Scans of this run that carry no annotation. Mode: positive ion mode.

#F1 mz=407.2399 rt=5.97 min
Top (50-100%):
407.2397
Mid (5-20%):
81.0698, 86.0956, 109.1003, 113.0590, 161.1332, 179.0621, 193.0814, 223.0979, 237.1065, 351.1778
Low (0-5%):
107.0848, 119.0865, 121.0606, 123.0420, 134.0340, 163.1079, 177.0897, 181.0784, 207.0950, 211.1440, 268.1865, 320.2209, 337.1100, 349.1977

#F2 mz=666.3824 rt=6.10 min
Top (50-100%):
407.2403
High (20-50%):
295.1508
Mid (5-20%):
123.0401, 137.0570, 151.0726, 152.0791, 154.0597, 209.0793, 266.1463, 280.1642, 309.1680, 408.2427, 423.2363, 567.3141
Low (0-5%):
153.0892, 166.0966, 181.0824, 211.0929, 237.1107, 249.1057, 255.1196, 293.1699, 341.1556, 409.2474, 424.2346, 437.2453, 632.3766, 664.4004

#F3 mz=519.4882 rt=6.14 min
Top (50-100%):
123.1150, 446.4017, 519.4902
High (20-50%):
380.3558, 447.4028, 517.3774
Mid (5-20%):
81.0708, 121.0991, 123.0418, 123.0805, 124.1193, 125.0583, 137.0566, 183.0609, 193.0805, 197.0788, 223.0969, 237.1070, 251.1265, 277.1051, 277.1419, 295.1508, 297.1298, 381.3550, 444.3855, 445.3852, 446.3329, 517.4631

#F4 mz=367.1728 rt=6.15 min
Top (50-100%):
123.0413, 123.0779, 179.0653, 179.1035, 193.0830, 237.1109, 307.1535, 367.1737
High (20-50%):
97.0655, 109.0627, 121.0653, 124.0478, 139.0357, 147.1137, 149.0544, 177.0864, 181.0831, 195.0947, 203.1010, 207.0959, 209.0782, 221.1088, 223.0931, 255.1196, 267.1188, 307.1838, 309.1688, 311.1461

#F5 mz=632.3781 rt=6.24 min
Top (50-100%):
632.3785
High (20-50%):
137.0561, 181.0818, 329.1556, 576.3134
Mid (5-20%):
97.0621, 123.0411, 137.0972, 138.0679, 179.0675, 179.1065, 183.0606, 195.0976, 197.0779, 209.0804, 237.1080, 239.1256, 253.1029, 253.1431, 255.1193, 295.1537, 311.1443, 313.1607, 327.1344, 341.1575, 353.1252, 458.2536, 630.3383

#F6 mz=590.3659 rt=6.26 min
Top (50-100%):
279.1574, 590.3658
High (20-50%):
407.2388
Mid (5-20%):
123.0414, 123.0759, 137.0566, 138.0643, 151.0731, 166.0950, 181.0835, 197.0803, 253.1408, 255.1183, 266.1509, 280.1597, 329.1582, 408.2400, 587.4122, 588.4175
Low (0-5%):
97.0637, 169.0856, 179.1031, 209.0771, 237.1125, 253.1080, 267.1530, 309.1710, 311.1493

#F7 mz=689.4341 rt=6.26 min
Top (50-100%):
689.4348
Mid (5-20%):
123.0410, 137.0561, 138.0644, 181.0834, 183.0611, 193.0799, 195.1004, 197.0785, 209.0780, 223.0948, 237.1077, 251.0883, 253.0990, 253.1400, 255.1201, 267.1205, 269.1334, 271.1135, 311.1465, 329.1541, 385.1800, 387.1969, 403.1994, 633.3705, 662.4268, 687.3989, 687.4814

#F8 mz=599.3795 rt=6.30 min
Top (50-100%):
230.1168, 232.1332, 276.1221, 322.1279, 331.1539, 548.3210
High (20-50%):
169.0493, 247.0964, 257.0809, 275.0918, 294.1327, 303.1586, 304.1177, 332.1576, 378.1934, 596.3793
Mid (5-20%):
202.1227, 204.1384, 229.0863, 233.1372, 248.1271, 258.1125, 277.1245, 285.0744, 323.1309, 349.1645, 390.2278, 546.3036

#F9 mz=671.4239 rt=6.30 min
Top (50-100%):
360.2142, 407.2401, 671.4243
High (20-50%):
361.2167
Mid (5-20%):
376.1950, 408.2423, 443.2037, 449.2662, 450.2695
Low (0-5%):
123.0403, 151.0701, 179.0669, 181.0825, 195.0995, 197.0775, 245.1284, 253.1047, 266.1475, 267.1196, 279.1576, 329.1527, 347.1962, 362.2230, 375.1931, 409.2456, 451.2730, 524.3410, 604.3804

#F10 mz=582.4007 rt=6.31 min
Top (50-100%):
230.1172, 232.1330, 276.1231
High (20-50%):
169.0491, 204.1375, 248.1277, 294.1334, 304.1178, 322.1283
Mid (5-20%):
136.0746, 179.0331, 202.1224, 203.1068, 220.1325, 231.1205, 233.1364, 258.1122, 260.1276, 277.1264, 278.1370, 295.1370, 302.1025, 305.1207, 323.1320, 378.1906
Low (0-5%):
190.1222, 205.1405, 266.1372

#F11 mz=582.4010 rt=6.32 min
Top (50-100%):
230.1173, 232.1329, 276.1232, 302.1029
High (20-50%):
179.0333, 304.1179, 322.1285
Mid (5-20%):
136.0745, 151.0378, 169.0486, 202.1211, 203.1075, 204.1371, 231.1211, 233.1368, 248.1276, 258.1139, 260.0910, 260.1272, 274.1056, 277.1259, 278.1357, 294.1348, 303.1074, 320.1116, 323.1331, 332.1872, 376.1765

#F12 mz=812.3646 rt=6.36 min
Top (50-100%):
471.2394
High (20-50%):
472.2410
Mid (5-20%):
123.0404, 163.0389, 187.1466, 195.0967, 237.1093, 342.1314, 351.1931, 369.2054
Low (0-5%):
137.0567, 181.0787, 197.0757, 209.0804, 255.1208, 267.1194, 283.1152, 323.1445, 325.1575, 329.1594, 339.1452, 341.1548, 352.1933, 385.1905, 397.1799, 439.2297, 473.2483, 507.3333

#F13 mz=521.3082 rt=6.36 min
Top (50-100%):
521.3096
High (20-50%):
123.0398, 237.1093, 465.2509
Mid (5-20%):
97.0653, 123.1172, 137.0568, 169.0803, 179.0689, 181.0808, 183.1008, 193.0865, 223.0940, 233.1171, 235.1295, 251.1260, 255.1170, 279.1160, 279.1536, 291.1570, 293.1346, 335.1815, 389.3011, 461.3152, 518.3714, 519.2536, 519.3235, 519.3682

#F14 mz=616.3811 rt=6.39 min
Top (50-100%):
616.3817
Mid (5-20%):
560.3190
Low (0-5%):
123.0398, 181.0824, 195.0982, 209.0762, 255.1187, 486.2460, 504.2601, 561.3224, 562.3337, 563.3406

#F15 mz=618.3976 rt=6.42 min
Top (50-100%):
618.3976
High (20-50%):
616.3822
Mid (5-20%):
562.3339
Low (0-5%):
159.0794, 295.0992, 369.1700, 488.2628, 540.0036, 560.3198, 561.3223, 563.3362

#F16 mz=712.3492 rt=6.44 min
Top (50-100%):
371.2223
High (20-50%):
372.2245
Mid (5-20%):
163.0384
Low (0-5%):
123.0412, 191.1796, 353.2136, 373.1274, 373.2277, 710.4232

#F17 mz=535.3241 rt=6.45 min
Top (50-100%):
535.3255
Mid (5-20%):
123.0416, 479.2615
Low (0-5%):
109.1022, 123.0814, 137.0561, 149.0555, 151.0702, 179.0687, 181.0837, 195.0982, 237.1068, 255.1198, 263.1277, 265.1028, 267.1216, 271.1124, 277.1038, 277.1411, 279.1187, 293.1384, 295.1495, 403.1967, 473.3674, 532.3881, 533.2524, 533.3142, 533.3817

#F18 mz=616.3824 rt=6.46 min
Top (50-100%):
616.3799
High (20-50%):
123.0421, 137.0568, 181.0843, 195.0991, 197.0800, 237.1108, 255.1210, 311.1503, 313.1680, 329.1567, 341.1610, 597.1434
Mid (5-20%):
153.0519, 179.1037, 193.0833, 209.0779, 211.0934, 223.0924, 249.1123, 253.1413, 267.1200, 283.1174, 307.1541, 325.1663, 327.1273, 613.3499, 613.4448

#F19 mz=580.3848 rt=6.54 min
Top (50-100%):
580.3849
High (20-50%):
302.1743, 404.2428, 478.3180
Mid (5-20%):
123.0398, 202.1216, 228.1004, 246.1119, 274.1069, 304.1899, 330.1691, 348.1825, 362.2314, 376.2483, 405.2422, 422.2503, 479.3211, 524.3218
Low (0-5%):
184.0977, 200.1061, 265.1089, 288.1624, 292.1152, 303.1795, 363.2359, 450.2475, 506.3145, 525.3250

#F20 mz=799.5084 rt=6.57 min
Top (50-100%):
799.5076
Mid (5-20%):
279.1561, 663.4094
Low (0-5%):
123.0406, 137.0562, 151.0728, 179.0661, 181.0831, 184.0714, 197.0769, 209.0778, 223.0953, 237.1102, 253.1054, 255.1203, 266.1468, 267.1219, 269.1333, 280.1614, 295.1521, 360.2164, 407.2432, 437.2216, 578.3500, 664.4074, 743.4405, 744.4490, 797.4948

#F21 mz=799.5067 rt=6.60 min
Top (50-100%):
799.5069
High (20-50%):
407.2402, 488.2976
Mid (5-20%):
279.1551, 408.2429, 489.3011, 663.4070, 664.4116
Low (0-5%):
91.0384, 123.0411, 137.0564, 151.0716, 184.0729, 219.1214, 266.1471, 280.1587, 360.2139, 361.2159, 409.2455, 490.3045, 665.4140, 743.4383, 797.4988

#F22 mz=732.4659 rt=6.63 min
Top (50-100%):
732.4657
Mid (5-20%):
676.4026, 730.4504
Low (0-5%):
677.4055

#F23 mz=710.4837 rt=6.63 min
Top (50-100%):
284.1278, 302.1383, 330.1334, 348.1444, 376.1390
High (20-50%):
286.1433, 312.1231, 314.1386, 332.1490, 358.1291, 358.2014, 377.1428, 386.1967, 394.1497, 404.2070
Mid (5-20%):
256.1325, 260.1278, 276.1603, 285.1320, 287.1458, 303.1408, 304.1542, 331.1356, 349.1487, 374.1230, 387.1998, 450.2117, 506.2732

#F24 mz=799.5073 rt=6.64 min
Top (50-100%):
799.5076
High (20-50%):
407.2399, 488.2986, 578.3508
Mid (5-20%):
123.0414, 137.0558, 184.0736, 209.0791, 237.1108, 408.2475, 429.2041, 430.2050, 489.3018, 503.2726, 504.2806, 577.3502, 579.3508, 652.4240, 663.4088, 732.4634, 733.4771
Low (0-5%):
181.0828, 253.1023, 267.1185, 295.1490, 360.2149, 475.2777, 653.4315

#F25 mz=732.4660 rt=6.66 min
Top (50-100%):
732.4658
High (20-50%):
730.4506
Mid (5-20%):
676.4034
Low (0-5%):
674.3885, 675.3909, 677.4065

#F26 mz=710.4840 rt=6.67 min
Top (50-100%):
284.1276, 302.1396, 330.1333, 358.2002, 376.1393, 386.1966
High (20-50%):
256.1332, 260.0933, 286.1430, 328.1166, 348.1433, 374.1248, 404.2099, 430.1849, 460.2697
Mid (5-20%):
263.1252, 285.1321, 300.1252, 304.1549, 312.1251, 331.1362, 346.1289, 356.1858, 358.1280, 359.2013, 384.1797, 387.1989, 402.1908

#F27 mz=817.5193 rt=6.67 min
Top (50-100%):
817.5198
Low (0-5%):
123.0398, 123.0800, 137.0564, 151.0764, 163.0747, 179.1044, 181.0852, 197.0782, 209.0754, 223.0917, 237.1112, 253.1024, 255.1176, 279.1551, 285.1286, 295.1489, 385.1856, 397.1799, 415.1915, 443.2203, 645.4122, 651.4092, 730.4533, 761.4576, 762.4625, 814.5346, 815.5323

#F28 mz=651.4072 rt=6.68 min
Top (50-100%):
651.4082
High (20-50%):
649.3926
Mid (5-20%):
595.3456
Low (0-5%):
279.1561, 521.2741, 593.3314, 594.3322, 596.3506

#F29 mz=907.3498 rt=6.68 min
Top (50-100%):
651.4102, 907.3505
High (20-50%):
407.2411, 652.4156
Mid (5-20%):
123.0405, 137.0582, 163.0740, 197.0768, 209.0841, 239.1186, 255.1184, 357.0969, 374.1164, 395.1701, 397.1889, 408.2461, 457.2369, 459.2363, 461.2310, 485.2338, 488.3015, 649.3931, 653.4152, 848.4136, 866.4340, 867.4310, 904.5508, 905.4941

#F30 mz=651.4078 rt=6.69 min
Top (50-100%):
649.3933, 651.4081
Mid (5-20%):
593.3306, 595.3440
Low (0-5%):
123.0392, 181.0831, 193.0836, 223.0947, 237.1080, 279.1549, 329.1584, 357.1353, 521.2720, 594.3344, 596.3465

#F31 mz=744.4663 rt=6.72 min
Top (50-100%):
744.4664
Mid (5-20%):
688.4028
Low (0-5%):
123.0407, 137.0574, 181.0849, 195.0994, 197.0779, 209.0782, 614.3301, 616.3465, 632.3463, 689.4094, 690.4188, 691.4192

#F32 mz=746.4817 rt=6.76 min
Top (50-100%):
744.4664, 746.4817
Mid (5-20%):
690.4199
Low (0-5%):
663.4114, 688.4050, 689.4097, 691.4219

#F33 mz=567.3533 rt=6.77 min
Top (50-100%):
187.0757, 215.0697, 219.0644, 233.0802, 261.0764, 263.0916
High (20-50%):
173.0583, 205.0835, 209.0763, 217.0882, 235.0957, 243.0644, 261.1479, 275.1295, 279.0862, 289.1432, 307.0820, 317.1388
Mid (5-20%):
123.0409, 189.0902, 207.0983, 223.0958, 234.0819, 245.0802, 267.1209, 290.1482, 295.1500, 335.1500

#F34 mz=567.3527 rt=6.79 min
Top (50-100%):
215.0700, 289.1445, 317.1386
High (20-50%):
187.0746, 205.0861, 233.0808, 261.0762, 261.1472
Mid (5-20%):
123.0398, 137.0554, 159.0768, 173.0589, 175.0762, 191.0692, 209.0779, 216.0725, 235.0953, 243.0646, 267.1232, 275.1289, 279.0901, 289.0698, 290.1450, 293.1390, 307.1537, 318.1438, 363.2163, 391.2099

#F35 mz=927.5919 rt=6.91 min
Top (50-100%):
927.5916
Mid (5-20%):
219.1215, 407.2392, 616.3816, 617.3842
Low (0-5%):
91.0390, 151.0711, 176.0680, 181.0811, 195.0976, 220.1249, 223.0951, 266.1476, 267.1507, 279.1565, 291.1458, 347.2078, 360.2147, 361.2221, 408.2427, 409.2454, 488.3001, 535.3269, 618.3884, 663.4056, 664.4136, 706.4382, 925.6071

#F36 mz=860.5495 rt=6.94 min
Top (50-100%):
860.5494
Mid (5-20%):
858.5336
Low (0-5%):
804.4871, 805.4885

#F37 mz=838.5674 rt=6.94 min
Top (50-100%):
384.1439, 402.1539
High (20-50%):
356.1488, 374.1595, 403.1564, 420.1655, 430.1491, 448.1605, 458.2172, 504.2227, 514.2792
Mid (5-20%):
310.1431, 328.1541, 338.1378, 357.1509, 385.1463, 412.2126, 421.1683, 430.2225, 440.2062, 449.1625, 459.2216, 476.2269, 505.2271, 515.2833, 532.2897, 588.3528, 634.3586

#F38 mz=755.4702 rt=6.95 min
Top (50-100%):
755.4701
Low (0-5%):
123.0411, 137.0572, 181.0838, 195.0978, 197.0765, 209.0777, 223.0956, 235.1296, 237.1086, 251.1250, 255.1216, 267.1180, 295.1524, 307.1515, 311.1443, 329.1423, 337.1587, 341.1573, 381.1861, 699.4101, 700.4061, 753.4544

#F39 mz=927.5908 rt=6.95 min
Top (50-100%):
927.5917
Mid (5-20%):
266.1475, 279.1555, 407.2401, 501.2268, 663.4073, 664.4149, 860.5500, 861.5545
Low (0-5%):
123.0413, 151.0726, 195.0998, 219.1236, 237.1080, 251.1260, 253.1013, 269.1319, 313.1664, 360.2128, 408.2419, 453.2081, 502.2210, 616.3864, 617.3829, 665.4122, 706.4350, 924.3304, 925.5933

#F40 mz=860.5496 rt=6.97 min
Top (50-100%):
860.5494
High (20-50%):
858.5338
Low (0-5%):
802.4727, 804.4858, 805.4890

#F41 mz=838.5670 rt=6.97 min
Top (50-100%):
384.1445, 402.1549, 448.1601, 458.2169
High (20-50%):
338.1396, 356.1485, 374.1594, 403.1579, 420.1664, 430.1504, 440.2063, 504.2217, 514.2797
Mid (5-20%):
310.1432, 385.1455, 412.2126, 421.1674, 428.1329, 430.2223, 449.1640, 456.2027, 459.2217, 476.2255, 486.2841, 515.2797, 532.2924, 588.3553, 634.3604

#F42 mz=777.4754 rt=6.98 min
Top (50-100%):
777.4758
Low (0-5%):
123.0407, 137.0561, 181.0816, 195.0978, 197.0804, 237.1092, 255.1216, 279.1558, 311.1429, 403.1916, 665.3544, 721.4116, 722.4139, 723.4267, 724.4290

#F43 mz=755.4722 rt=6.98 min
Top (50-100%):
755.4689
Mid (5-20%):
257.0803, 275.0895, 301.0666, 303.0849, 319.0830, 321.0962, 331.1563, 339.1049, 359.1476, 367.1023, 375.1455, 377.1602, 431.2035, 433.2209, 753.4537
Low (0-5%):
123.0411, 181.0847, 209.0790, 237.1082, 247.0959, 293.1031, 329.1331, 333.1305, 347.0734, 365.0876, 395.1637, 699.4050

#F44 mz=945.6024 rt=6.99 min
Top (50-100%):
945.6020
Low (0-5%):
123.0402, 137.0541, 181.0818, 195.0974, 197.0792, 221.1154, 237.1103, 253.1032, 255.1167, 279.1564, 283.1176, 311.1432, 397.1881, 403.1909, 407.2435, 408.2465, 488.2986, 489.3047, 499.2412, 617.3937, 779.4902, 858.5482, 860.5480, 889.5331, 941.6024, 942.6122, 943.6139

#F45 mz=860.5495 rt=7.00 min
Top (50-100%):
860.5496
High (20-50%):
858.5353
Low (0-5%):
123.0411, 802.4721, 804.4864, 805.4869

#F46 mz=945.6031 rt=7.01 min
Top (50-100%):
945.6022
Low (0-5%):
123.0409, 137.0558, 181.0817, 195.0978, 197.0754, 209.0759, 211.0934, 221.1172, 223.0984, 237.1066, 239.1257, 253.1036, 281.1349, 295.1561, 341.1490, 353.1983, 381.1776, 385.1857, 407.2443, 483.2542, 511.2504, 779.4883, 861.5549, 889.5421, 941.6077, 942.6140, 943.6130

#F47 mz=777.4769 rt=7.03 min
Top (50-100%):
777.4771
Mid (5-20%):
721.4149
Low (0-5%):
279.1557, 647.3352, 649.3565, 722.4168, 723.4286, 724.4308

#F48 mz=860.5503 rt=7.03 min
Top (50-100%):
860.5507
Mid (5-20%):
858.5375
Low (0-5%):
123.0409, 137.0560, 181.0790, 195.1016, 197.0790, 209.0762, 255.1200, 266.1480, 267.1198, 279.1534, 295.1534, 311.1442, 325.1607, 341.1544, 369.1864, 403.1909, 407.2422, 409.2146, 427.2333, 443.2227, 481.2484, 485.2378, 730.4049, 779.4875, 804.4878, 805.5024

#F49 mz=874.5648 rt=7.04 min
Top (50-100%):
872.5507, 874.5646
Low (0-5%):
816.4897, 818.5024

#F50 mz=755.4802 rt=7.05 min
Top (50-100%):
755.4706
High (20-50%):
257.0806
Mid (5-20%):
229.0848, 275.0909, 303.1592, 331.1540, 359.1486, 405.2278, 433.2224, 479.3008, 507.2957
Low (0-5%):
123.0405, 125.0208, 215.0677, 258.0832, 301.0700, 303.0865, 321.0952, 332.1550, 349.1655, 357.1344, 377.1588, 377.2317, 406.2321, 434.2260, 508.2961, 699.4075, 753.4537

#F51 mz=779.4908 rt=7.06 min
Top (50-100%):
779.4910
Mid (5-20%):
777.4756
Low (0-5%):
123.0401, 137.0581, 181.0815, 197.0763, 237.1073, 255.1186, 649.3575, 721.4114, 723.4268, 724.4344

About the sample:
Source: Lophiostoma corticola
Instrument: impact HD
Preparation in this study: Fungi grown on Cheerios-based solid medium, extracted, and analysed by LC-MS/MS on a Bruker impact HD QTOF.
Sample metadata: medium: Cheerios-based medium; material: fungal culture extract
Title: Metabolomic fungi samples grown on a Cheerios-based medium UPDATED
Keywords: Metabolomic, fungi, Microbes, Cheerios
